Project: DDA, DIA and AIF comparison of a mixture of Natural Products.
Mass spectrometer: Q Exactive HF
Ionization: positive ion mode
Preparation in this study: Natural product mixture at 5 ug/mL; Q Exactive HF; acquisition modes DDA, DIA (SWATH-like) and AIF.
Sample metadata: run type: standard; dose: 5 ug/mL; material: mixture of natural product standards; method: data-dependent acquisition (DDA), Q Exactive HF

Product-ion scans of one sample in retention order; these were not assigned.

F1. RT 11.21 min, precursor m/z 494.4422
strong (>30%): 74.0971
medium (5-30%): 303.3165 57.0706
weak (<5%): 298.1844

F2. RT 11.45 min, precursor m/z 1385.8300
strong (>30%): 693.4180 675.4077
medium (5-30%): 479.2979 461.2874
weak (<5%): 657.3971 599.3922 581.3809 501.3187

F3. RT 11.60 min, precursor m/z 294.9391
strong (>30%): 90.9771
medium (5-30%): 158.9644
weak (<5%): 257.2136

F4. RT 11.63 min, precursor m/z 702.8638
strong (>30%): 226.9516 158.9642 90.9772
medium (5-30%): 362.9268
weak (<5%): 89.0602

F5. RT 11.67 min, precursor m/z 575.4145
strong (>30%): 575.4155 217.0252
medium (5-30%): 517.3559 445.4927 433.9412 371.1605 303.3540 303.3198 104.1265 74.0970

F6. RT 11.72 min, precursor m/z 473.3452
strong (>30%): 473.3463
medium (5-30%): 289.8321 278.9000 139.1460 132.9877 90.9773 74.0970 64.9780

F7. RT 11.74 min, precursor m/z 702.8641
strong (>30%): 226.9515 158.9642 90.9772
weak (<5%): 362.9276 294.9385

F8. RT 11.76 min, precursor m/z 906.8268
strong (>30%): 226.9516 158.9642 90.9772
medium (5-30%): 430.9141 362.9266 294.9390

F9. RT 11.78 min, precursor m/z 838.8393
strong (>30%): 226.9518 158.9642 90.9772
medium (5-30%): 362.9266 294.9393
weak (<5%): 430.9164

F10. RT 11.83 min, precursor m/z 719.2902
strong (>30%): 719.2885 660.2785 659.2658 574.2410 573.2317 296.0526
medium (5-30%): 633.2524 446.1198 417.1185 295.0451

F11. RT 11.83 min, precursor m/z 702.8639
strong (>30%): 226.9518 158.9643 90.9772
weak (<5%): 362.9260

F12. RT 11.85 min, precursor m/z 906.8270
strong (>30%): 226.9516 158.9642 90.9772
medium (5-30%): 430.9144 362.9258 303.3148 294.9392

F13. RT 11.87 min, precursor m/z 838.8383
strong (>30%): 226.9516 158.9642 90.9772
medium (5-30%): 362.9261 294.9384
weak (<5%): 430.9122

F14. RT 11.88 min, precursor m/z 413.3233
strong (>30%): 413.3278 217.8397
medium (5-30%): 399.2811 303.3356 108.8818 64.9654

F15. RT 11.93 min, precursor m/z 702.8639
strong (>30%): 226.9517 158.9642 90.9772
medium (5-30%): 362.9270

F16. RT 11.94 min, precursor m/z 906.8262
strong (>30%): 226.9516 158.9641 90.9772
medium (5-30%): 430.9119 362.9258 294.9385
weak (<5%): 303.3263

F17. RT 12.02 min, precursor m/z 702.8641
strong (>30%): 226.9516 158.9642 90.9772
medium (5-30%): 362.9272
weak (<5%): 219.0370

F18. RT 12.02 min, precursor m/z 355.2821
strong (>30%): 355.2825
medium (5-30%): 285.0095 208.7635 91.0579 90.9773 82.9454 73.0475
weak (<5%): 57.9017

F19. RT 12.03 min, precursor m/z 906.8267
strong (>30%): 226.9516 158.9642 90.9772
medium (5-30%): 430.9136 362.9264
weak (<5%): 303.3372 294.9395

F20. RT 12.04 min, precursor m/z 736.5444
strong (>30%): 74.0970
medium (5-30%): 495.2693 383.1419 226.9514 219.7727 158.9642 90.9774 64.9781 57.0705
weak (<5%): 533.3418

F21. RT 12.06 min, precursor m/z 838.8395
strong (>30%): 226.9516 158.9642 90.9772
medium (5-30%): 362.9266 294.9389
weak (<5%): 430.9129 217.7821

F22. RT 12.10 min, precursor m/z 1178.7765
strong (>30%): 430.9142 226.9516 158.9642
medium (5-30%): 498.9004 362.9254 294.9398 90.9774
weak (<5%): 303.3257 226.9261

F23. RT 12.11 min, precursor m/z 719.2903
strong (>30%): 719.2863 660.2771 659.2659 574.2404 573.2317 296.0523
medium (5-30%): 633.2570 446.1199 417.1159 295.0445

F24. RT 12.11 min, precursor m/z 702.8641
strong (>30%): 226.9516 158.9642 90.9772
weak (<5%): 362.9260

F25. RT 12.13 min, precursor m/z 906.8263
strong (>30%): 226.9517 158.9643 90.9772
medium (5-30%): 430.9137 362.9263
weak (<5%): 294.9384

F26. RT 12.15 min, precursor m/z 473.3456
strong (>30%): 473.3450
medium (5-30%): 429.4024 132.9870 74.0970 64.9782
weak (<5%): 342.8083 90.9772

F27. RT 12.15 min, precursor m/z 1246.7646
strong (>30%): 430.9135 226.9516
medium (5-30%): 498.9026 362.9263 303.3174 294.9390 158.9644 90.9772
weak (<5%): 566.8920 226.9260

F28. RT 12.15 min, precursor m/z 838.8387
strong (>30%): 226.9517 158.9643 90.9772
medium (5-30%): 430.9167 362.9260
weak (<5%): 294.9384

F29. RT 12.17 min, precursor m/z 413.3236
strong (>30%): 413.3274
medium (5-30%): 404.3224 347.6779 303.3163 217.2750

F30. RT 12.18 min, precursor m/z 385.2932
strong (>30%): 385.2934
medium (5-30%): 340.3799 303.3382 286.9400 282.2606 164.9457 114.8582 74.0972 55.0712
